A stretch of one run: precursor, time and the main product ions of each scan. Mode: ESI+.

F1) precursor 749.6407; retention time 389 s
144.083[80.8]
158.045[67.3]
195.059[71.1]
199.112[67.3]
213.089[86.6]
218.149[63.5]
236.758[65.4]
281.127[65.4]
323.143[65.4]
370.134[82.7]
377.145[100.0]
500.398[75.0]
524.223[69.2]
623.054[75.0]
666.295[69.2]
738.344[71.1]
742.422[78.9]
749.630[73.1]

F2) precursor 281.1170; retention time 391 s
84.045[23.5]
118.942[18.2]
121.026[21.4]
130.067[21.4]
149.027[44.8]
152.108[39.5]
153.068[26.0]
153.958[29.2]
154.071[25.3]
175.086[16.4]
178.976[14.9]
178.998[17.8]
196.003[27.1]
201.049[32.7]
219.060[38.8]
238.046[25.6]
264.116[18.5]
279.094[100.0]

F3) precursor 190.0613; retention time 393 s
89.038[41.0]
90.060[9.4]
105.068[30.6]
105.076[15.3]
106.093[8.0]
108.912[7.5]
116.052[30.6]
123.956[8.6]
123.978[7.8]
133.065[19.3]
136.040[9.6]
155.069[7.8]
161.058[8.0]
162.056[100.0]
162.079[7.8]
162.150[8.3]
163.062[12.9]
175.017[7.8]

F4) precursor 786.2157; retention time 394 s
136.061[29.1]
234.117[7.7]
250.099[13.7]
341.123[10.2]
348.068[100.0]
349.082[6.9]
359.141[8.3]
439.103[74.2]
439.127[7.2]
439.163[5.6]
439.196[5.6]
440.102[22.7]
441.103[6.4]
455.175[5.3]
471.807[5.3]
757.551[5.4]
776.519[5.2]
786.218[5.4]

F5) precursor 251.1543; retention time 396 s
79.054[6.1]
86.060[10.5]
91.055[10.3]
103.055[22.8]
104.058[8.3]
120.081[73.6]
121.082[8.1]
128.050[13.5]
131.048[12.5]
146.062[5.1]
149.060[13.5]
166.087[31.8]
187.039[5.8]
188.106[100.0]
189.113[8.7]
204.070[9.6]
234.112[89.2]
235.117[21.9]

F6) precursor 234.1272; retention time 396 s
87.046[26.7]
103.061[53.5]
117.055[25.9]
118.086[27.6]
120.081[38.8]
128.059[25.0]
131.050[69.8]
131.062[100.0]
154.064[27.6]
155.073[25.0]
158.015[25.9]
172.107[27.6]
176.988[84.5]
181.086[27.6]
183.064[37.1]
188.108[62.1]
193.030[44.0]
216.102[34.5]

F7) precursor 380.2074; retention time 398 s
84.047[49.3]
91.062[56.5]
116.075[49.3]
119.066[100.0]
142.032[72.5]
158.020[49.3]
201.104[89.9]
218.080[72.5]
231.107[76.8]
233.091[85.5]
244.087[65.2]
249.071[58.0]
250.116[55.1]
280.918[63.8]
312.836[56.5]
317.156[53.6]
336.142[95.7]
360.058[49.3]

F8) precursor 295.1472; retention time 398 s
84.043[22.3]
91.053[3.7]
103.055[28.3]
107.052[3.5]
120.081[100.0]
121.083[7.1]
130.049[6.1]
130.071[2.6]
131.049[7.8]
149.063[7.0]
166.087[52.7]
167.087[9.9]
184.075[2.6]
186.092[17.5]
232.098[18.5]
233.101[2.5]
278.101[19.8]
279.101[2.6]

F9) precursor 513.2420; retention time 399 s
121.047[33.3]
196.033[31.5]
203.084[100.0]
241.160[32.4]
256.080[34.3]
270.175[31.5]
300.701[32.4]
310.015[36.1]
314.924[31.5]
315.027[32.4]
349.983[33.3]
351.052[32.4]
359.126[33.3]
377.148[50.9]
377.204[37.1]
483.874[32.4]
495.202[93.6]
496.206[58.3]

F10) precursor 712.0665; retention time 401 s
129.103[13.9]
130.105[7.5]
157.096[19.6]
173.129[100.0]
183.115[7.9]
201.123[51.0]
226.117[9.9]
228.133[25.1]
244.124[7.4]
274.110[11.7]
300.193[11.4]
301.192[9.0]
357.215[16.0]
489.251[8.8]
645.313[9.5]
660.300[11.8]
660.308[9.0]
706.061[7.5]

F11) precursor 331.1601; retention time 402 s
98.060[8.7]
130.063[26.8]
131.068[13.3]
132.080[8.9]
144.077[8.7]
153.032[9.6]
158.074[11.1]
159.087[14.5]
163.108[8.7]
168.978[8.4]
185.070[100.0]
185.086[40.5]
186.078[21.4]
202.102[15.4]
205.077[12.0]
252.105[9.2]
270.165[9.9]
316.123[9.2]

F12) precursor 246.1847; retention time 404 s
85.028[100.0]
86.034[4.0]
86.098[3.8]
114.984[2.5]
116.073[2.1]
126.116[2.3]
143.030[2.0]
144.051[2.6]
144.103[2.0]
144.962[2.2]
147.129[2.3]
181.038[2.3]
186.983[2.2]
187.094[35.3]
188.088[3.5]
188.097[3.3]
212.089[2.2]
225.978[2.4]

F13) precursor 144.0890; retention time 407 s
84.962[32.2]
90.951[25.5]
97.027[27.8]
98.015[23.3]
103.053[89.9]
104.060[28.9]
106.063[20.0]
114.977[13.3]
115.053[100.0]
116.063[23.3]
117.052[10.0]
117.105[34.4]
130.963[27.8]
134.999[28.9]
139.057[25.5]
139.112[11.1]
142.076[27.8]

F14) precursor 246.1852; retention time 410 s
85.029[100.0]
86.031[6.0]
144.102[12.5]
187.097[39.6]
187.127[2.0]
188.102[6.0]

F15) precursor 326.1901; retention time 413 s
84.044[47.2]
89.058[34.5]
94.067[22.8]
120.080[20.8]
120.097[19.8]
133.087[80.2]
135.091[19.8]
140.985[16.8]
176.991[19.3]
183.105[26.9]
230.097[16.8]
250.140[24.4]
254.087[17.3]
263.181[19.3]
264.053[16.8]
280.169[100.0]
324.176[17.3]
326.192[50.3]

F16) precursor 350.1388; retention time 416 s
79.055[5.5]
91.053[8.2]
106.065[100.0]
107.069[4.8]
114.001[9.8]
114.037[13.2]
118.065[16.5]
146.061[7.1]
160.044[32.5]
164.054[11.6]
165.063[5.8]
174.055[28.1]
175.058[4.8]
192.048[46.6]
193.054[8.8]
211.071[12.1]
305.096[7.7]
333.091[4.9]

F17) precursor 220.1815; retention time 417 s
81.046[7.8]
114.053[8.6]
121.067[12.8]
125.005[7.8]
136.979[7.5]
143.083[7.5]
148.991[7.8]
157.052[8.8]
161.096[100.0]
162.072[9.4]
162.099[13.6]
163.040[8.0]
167.975[7.8]
174.067[8.6]
176.985[41.7]
176.999[8.0]
182.911[8.0]
197.928[8.8]

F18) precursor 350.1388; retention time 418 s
91.055[5.8]
106.065[100.0]
107.069[7.5]
114.001[9.5]
114.038[12.5]
118.066[14.5]
121.010[6.5]
146.061[5.0]
160.043[34.7]
164.053[10.6]
174.055[35.8]
174.071[4.8]
192.048[51.1]
192.064[9.1]
193.061[6.8]
211.072[7.0]
218.031[6.5]
305.096[5.8]

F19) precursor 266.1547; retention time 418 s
84.081[3.2]
85.029[100.0]
86.030[8.9]
105.034[18.4]
105.070[3.7]
123.043[4.3]
130.048[3.9]
130.066[4.1]
134.062[3.5]
144.095[3.8]
155.118[2.8]
157.052[2.6]
175.087[2.8]
207.065[44.4]
208.072[5.4]
210.072[2.9]
228.082[3.3]
248.104[5.5]

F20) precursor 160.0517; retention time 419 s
84.959[11.9]
89.009[9.0]
95.062[29.1]
107.949[14.2]
116.025[18.7]
117.068[16.4]
118.942[18.7]
120.959[17.2]
121.015[6.7]
130.969[39.6]
132.970[22.4]
136.052[7.5]
142.090[7.5]
143.073[100.0]
144.070[21.6]
149.105[7.5]

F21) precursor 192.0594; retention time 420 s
92.900[12.6]
105.071[59.5]
105.080[36.3]
105.961[14.2]
106.073[15.8]
107.051[94.7]
107.067[16.8]
111.039[17.4]
121.013[13.2]
130.047[14.2]
133.067[35.8]
135.027[20.5]
135.046[100.0]
150.094[14.2]
157.035[13.2]
163.089[13.7]
176.072[16.8]
190.054[13.7]

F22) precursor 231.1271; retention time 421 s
91.057[21.7]
115.054[19.7]
118.065[13.5]
130.065[13.8]
130.073[13.8]
143.074[91.8]
157.072[13.5]
157.093[16.1]
158.098[100.0]
159.102[13.8]
167.071[13.8]
168.081[50.4]
168.095[13.0]
169.087[28.2]
173.084[12.7]
173.102[52.1]
188.070[23.1]
214.084[15.5]

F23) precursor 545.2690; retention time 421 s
88.040[10.5]
121.074[26.1]
130.052[10.5]
232.108[37.2]
237.075[12.4]
237.101[8.8]
250.118[100.0]
250.154[8.3]
251.112[15.8]
251.130[10.5]
252.130[11.5]
266.107[7.3]
288.055[9.0]
301.915[7.3]
372.882[8.3]
495.186[7.3]
516.191[7.3]
536.210[7.5]

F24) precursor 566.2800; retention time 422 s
175.092[15.0]
193.092[9.3]
222.121[9.1]
238.095[10.0]
247.101[8.6]
264.098[12.0]
265.115[13.2]
266.117[100.0]
267.114[13.2]
307.103[13.7]
321.094[8.3]
333.109[8.3]
348.119[8.8]
403.061[12.3]
503.939[8.6]
504.131[8.8]
546.174[9.1]
564.282[13.0]

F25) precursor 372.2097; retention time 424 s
103.032[21.9]
103.041[90.0]
130.051[34.4]
147.066[48.1]
165.073[26.2]
167.093[21.9]
173.096[32.5]
175.053[21.9]
191.093[100.0]
225.099[47.5]
235.118[44.4]
239.079[37.5]
250.112[29.4]
257.004[21.9]
309.155[66.9]
309.172[38.7]
319.117[28.1]
355.156[32.5]

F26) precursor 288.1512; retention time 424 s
91.055[42.8]
129.070[29.3]
135.054[27.9]
155.077[36.4]
156.080[45.0]
170.100[49.3]
180.078[33.6]
183.087[54.3]
183.098[35.0]
188.071[37.9]
199.096[33.6]
208.120[40.7]
221.064[27.9]
229.091[100.0]
230.105[72.1]
232.101[65.0]
242.133[44.3]
253.086[35.0]

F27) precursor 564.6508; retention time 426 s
86.097[69.7]
110.071[61.7]
117.065[23.3]
143.118[54.5]
166.099[31.7]
170.092[26.1]
171.076[19.8]
189.093[20.8]
198.089[75.1]
216.098[100.0]
217.081[25.0]
235.122[25.4]
301.186[53.6]
311.173[22.6]
329.183[56.6]
365.159[21.3]
558.607[19.2]
558.944[20.5]

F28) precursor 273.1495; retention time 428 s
91.053[100.0]
91.063[30.5]
107.052[12.4]
115.056[8.1]
122.076[7.1]
154.078[8.8]
160.047[8.6]
166.081[10.5]
170.049[11.2]
178.078[12.4]
179.080[16.9]
179.090[14.8]
184.077[9.2]
194.096[9.0]
196.110[12.9]
213.093[33.7]
226.122[37.3]
237.093[13.7]

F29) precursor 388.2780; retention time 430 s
89.060[29.5]
104.048[5.7]
133.086[74.3]
145.075[5.9]
158.095[7.6]
177.112[75.1]
191.081[17.6]
218.036[5.3]
220.122[9.9]
221.136[14.7]
240.115[7.7]
283.171[18.6]
327.195[9.2]
344.109[5.2]
346.108[5.2]
371.229[100.0]
371.284[5.9]
372.233[18.7]

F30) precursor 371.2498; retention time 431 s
89.057[18.1]
118.086[17.6]
133.089[24.2]
136.059[17.6]
136.941[19.2]
168.079[100.0]
169.074[18.1]
181.099[28.6]
188.075[19.8]
188.117[22.0]
208.073[42.8]
208.117[19.2]
240.094[41.2]
271.032[18.1]
279.141[20.9]
310.130[30.8]
312.197[17.6]
354.145[23.6]
